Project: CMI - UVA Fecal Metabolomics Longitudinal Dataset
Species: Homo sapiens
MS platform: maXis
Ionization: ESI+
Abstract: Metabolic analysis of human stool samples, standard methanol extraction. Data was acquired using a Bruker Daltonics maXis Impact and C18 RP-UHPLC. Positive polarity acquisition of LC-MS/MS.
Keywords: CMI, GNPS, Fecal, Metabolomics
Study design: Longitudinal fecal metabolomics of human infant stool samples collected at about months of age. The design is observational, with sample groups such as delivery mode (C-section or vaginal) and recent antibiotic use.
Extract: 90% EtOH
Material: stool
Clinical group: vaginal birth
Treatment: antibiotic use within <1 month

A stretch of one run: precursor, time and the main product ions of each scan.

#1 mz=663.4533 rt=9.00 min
(663.4581;100); (607.3923;91); (495.2688;86); (439.2036;71); (327.0767;69); (383.1407;62); (608.3924;35); (551.3324;34); (661.5423;27); (440.2040;24); (661.4703;18); (384.1394;16); (108.0834;16); (496.2737;14); (175.1368;14); (660.4631;13); (552.3343;12); (101.0942;12); (233.1758;12); (251.0529;11); (110.0202;11); (402.2400;11); (441.2170;10); (137.0559;10); (550.1026;9); (186.1308;8); (137.9857;8); (650.5286;8); (77.0359;8); (136.1204;8); (414.7224;8); (152.1096;7); (328.0807;7); (166.1245;7); (204.0444;7); (224.1385;7)

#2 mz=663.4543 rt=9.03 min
(663.4608;100); (439.2043;97); (495.2692;81); (383.1404;75); (607.3944;70); (327.0775;60); (608.3984;47); (440.2031;47); (496.2674;45); (551.3327;34); (552.3408;27); (251.0462;21); (609.3983;14); (328.0826;13); (99.0811;10); (439.1598;10); (384.1274;9); (553.3435;9); (125.0958;9); (661.5320;9); (97.0627;8); (661.4717;8); (661.4224;8); (218.1079;7); (264.2657;7); (439.0783;7); (119.0864;7); (281.2417;6); (576.4613;6); (165.0930;6); (325.1153;5); (267.1780;5); (363.1773;5); (627.4412;5); (175.1397;5); (111.1174;5)

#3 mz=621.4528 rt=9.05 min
(621.4440;100); (540.0045;36); (619.4455;30); (246.9212;29); (289.9438;27); (227.9249;27); (475.9922;25); (229.9217;24); (212.9161;24); (331.9529;21); (413.9811;19); (455.9913;19); (247.9308;17); (393.9687;15); (477.9916;15); (245.9392;15); (290.9275;15); (311.9416;14); (352.9468;14); (351.9563;14); (267.9430;12); (225.9256;12); (244.9258;11); (165.9441;11); (232.9190;11); (415.9697;11); (182.9676;11); (248.9113;10); (274.9302;10); (99.0475;9); (269.9417;9); (285.9488;9); (558.0073;9); (125.9885;9); (411.9785;8); (228.9106;8)

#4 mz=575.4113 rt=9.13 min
(108.0854;100); (117.0899;68); (166.1262;62); (81.0313;60); (137.1068;54); (87.0451;47); (99.0812;45); (447.2962;40); (175.1316;39); (195.1495;33); (115.0766;32); (233.1790;30); (101.0941;28); (505.3339;28); (575.4199;24); (157.1266;22); (563.3728;17); (157.1033;15); (367.2700;15); (331.2110;14); (389.2554;13); (244.1671;10); (97.0662;10); (165.0985;9); (177.1168;9); (447.2392;9); (159.1297;8); (487.3110;8); (176.1371;8); (313.1893;7); (448.2921;7); (204.1501;7); (371.2435;7); (387.2370;7); (147.1151;7); (573.4157;6)

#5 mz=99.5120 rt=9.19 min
(88.0032;100); (97.0078;80); (78.9966;29); (84.9452;15); (97.9991;15); (89.0002;13)

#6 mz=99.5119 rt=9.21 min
(97.0090;100); (88.0061;39); (89.0049;19); (98.0048;12); (79.0020;12); (76.9029;7)

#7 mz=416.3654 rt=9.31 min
(416.3668;100); (151.0750;60); (191.1043;11); (150.0667;10); (152.0791;6); (205.1201;6); (123.0803;5); (177.0910;5); (149.0970;4)

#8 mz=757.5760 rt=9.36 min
(757.5795;100); (496.3369;17); (438.2854;15); (412.3771;14); (409.2620;14); (117.0880;14); (496.8297;12); (81.0297;11); (554.3725;10); (706.4939;9); (506.3481;9); (140.0708;8); (498.3387;8); (99.0826;8); (437.2809;8); (737.5074;8); (186.1284;7); (445.2522;7); (612.4106;7); (324.9995;7); (228.2063;7); (611.9207;7); (706.1547;7); (221.1554;6); (529.3849;6); (139.0699;6); (315.2857;6); (400.7619;6); (729.0216;5); (755.4016;5); (138.8911;5); (132.0978;5); (175.1286;5); (438.7785;5); (564.3693;5); (613.4045;5)

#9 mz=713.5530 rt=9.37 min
(713.5536;100); (117.0893;35); (108.0854;22); (175.1312;15); (99.0802;13); (186.1240;11); (87.0422;9); (505.3321;9); (233.1738;7); (81.0299;7); (447.2895;7); (166.1293;6); (429.2682;6); (679.4536;6); (177.1218;6); (302.2025;6); (331.2110;6); (669.2327;6); (291.2133;6); (389.2502;6); (195.1494;6); (244.1646;6); (273.1853;6); (215.1503;6); (711.5956;5); (390.2643;5); (622.4205;5); (711.3901;5); (237.0739;5); (710.6180;4); (204.1636;4); (409.1162;4); (711.5107;4); (118.0949;4); (253.8480;4); (496.3329;4)

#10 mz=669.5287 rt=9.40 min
(669.5276;100); (667.4958;4); (81.0678;2); (233.1753;2); (355.0251;2); (350.1717;2); (411.3015;2); (89.0629;2); (215.1005;2); (183.0817;2); (207.0289;2); (351.2497;2); (667.4128;2); (79.0633;2); (279.1173;2); (287.2081;2); (667.5496;2); (86.0952;2); (209.1671;2); (266.1422;2); (343.2332;2); (365.2231;2); (137.1352;2); (189.1381;2); (217.1173;2); (260.1694;2); (287.0473;2); (476.3069;2); (163.1147;2); (207.2103;2); (262.7859;2); (121.1020;2); (124.0449;2); (187.1487;2); (360.0089;2); (585.6897;2)

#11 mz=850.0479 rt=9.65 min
(808.0031;100); (809.0012;22); (245.9368;11); (675.9788;10); (212.9143;8); (850.0414;7); (99.0797;5); (319.9340;5)

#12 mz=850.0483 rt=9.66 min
(808.0010;100); (809.0046;22); (245.9368;18); (675.9805;16); (183.9538;8); (563.9696;6); (523.9573;6); (850.0499;6); (299.9282;6); (227.9227;5); (248.9158;5); (319.9335;5); (182.9696;5); (543.9664;4); (255.2309;4); (164.9570;4)

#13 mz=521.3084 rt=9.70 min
(521.3089;100); (225.0439;13); (115.0711;8); (95.0845;7); (415.0322;7); (243.0853;6); (239.0937;5); (299.2116;4); (131.0375;4); (234.9793;4); (305.0881;4); (377.1967;4); (120.8361;4); (261.8968;4); (267.0039;4); (147.1151;4); (167.0462;4); (193.0277;4); (91.0592;4); (123.0396;4); (140.1167;4); (245.1470;4); (281.0462;4); (477.4001;4); (205.1927;4); (359.0231;4); (115.9670;3); (146.9092;3); (165.1653;3); (207.0842;3); (117.0653;3); (151.1129;3); (152.9969;3); (236.9543;3); (93.0712;3); (123.1174;3)

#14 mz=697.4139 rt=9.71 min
(697.4141;100); (117.0895;7); (385.2343;6); (695.4185;4); (177.1171;4); (121.0593;4); (413.2604;3); (143.1132;3); (211.0256;3); (233.1736;3); (261.1869;3); (95.0128;3); (108.0918;3); (351.1836;3); (133.1055;3); (122.0281;3); (547.2103;3); (85.1030;3); (371.2357;3); (145.1012;3); (245.1548;3); (358.2458;2); (100.0863;2); (365.1895;2); (99.0796;2); (157.1022;2); (158.9960;2); (293.1436;2); (147.1149;2); (184.7750;2); (348.1837;2); (114.0729;2); (228.1470;2); (236.1608;2); (291.2289;2); (325.2732;2)

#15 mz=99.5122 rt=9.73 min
(97.0102;100); (88.0039;52); (98.0092;34); (87.9865;15); (93.0036;14); (78.9979;13); (76.9317;12); (89.0012;11)

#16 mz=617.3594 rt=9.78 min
(219.1754;100); (203.1458;60); (336.1260;45); (283.2637;29); (247.9358;29); (393.9740;29); (220.1787;28); (617.3554;26); (259.1754;25); (276.0300;25); (243.9408;24); (246.9247;24); (331.9538;21); (290.9279;21); (455.9875;19); (204.1477;19); (227.9277;19); (280.0598;18); (207.9192;18); (229.9180;18); (245.9401;17); (163.1138;17); (395.9653;14); (125.9922;14); (255.2365;14); (352.9572;13); (477.9914;13); (187.1158;13); (415.9718;13); (278.0212;12); (539.9995;12); (167.9369;12); (264.0341;12); (337.1235;12); (225.9300;12); (284.2640;12)

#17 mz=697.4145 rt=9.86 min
(697.4152;100); (401.2334;7); (227.1252;7); (108.0836;6); (237.1068;6); (117.0916;6); (695.5573;5); (197.9507;5); (694.4656;5); (309.2812;5); (173.1112;5); (359.1593;4); (291.1687;4); (695.4721;4); (182.1257;4); (282.0524;4); (337.2366;4); (273.1514;4); (648.1160;4); (695.5232;4); (217.0023;4); (458.3332;4); (675.6190;4); (85.0649;3); (123.0796;3); (237.1457;3); (663.3186;3); (144.9545;3); (419.1752;3); (124.0416;3); (362.9294;3); (405.3801;3); (95.0499;3); (132.0981;3); (207.1220;3); (470.2822;3)

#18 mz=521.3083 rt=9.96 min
(521.3087;100); (299.0566;12); (281.0542;8); (415.0329;8); (175.9875;7); (519.2554;6); (174.9887;6); (133.9777;6); (147.1178;6); (519.2251;5); (519.2923;5); (200.0627;5); (309.1642;5); (518.9969;5); (229.9965;5); (333.1634;5); (282.2731;5); (438.7928;5); (458.0068;5); (142.0637;5); (337.2723;5); (347.2238;5); (455.2917;5); (170.0577;5); (190.9001;5); (220.1685;5); (243.1588;5); (149.0897;4); (249.9956;4); (519.4481;4); (167.0561;4); (206.9754;4); (252.0551;4); (271.1195;4); (326.1790;4); (282.2992;4)
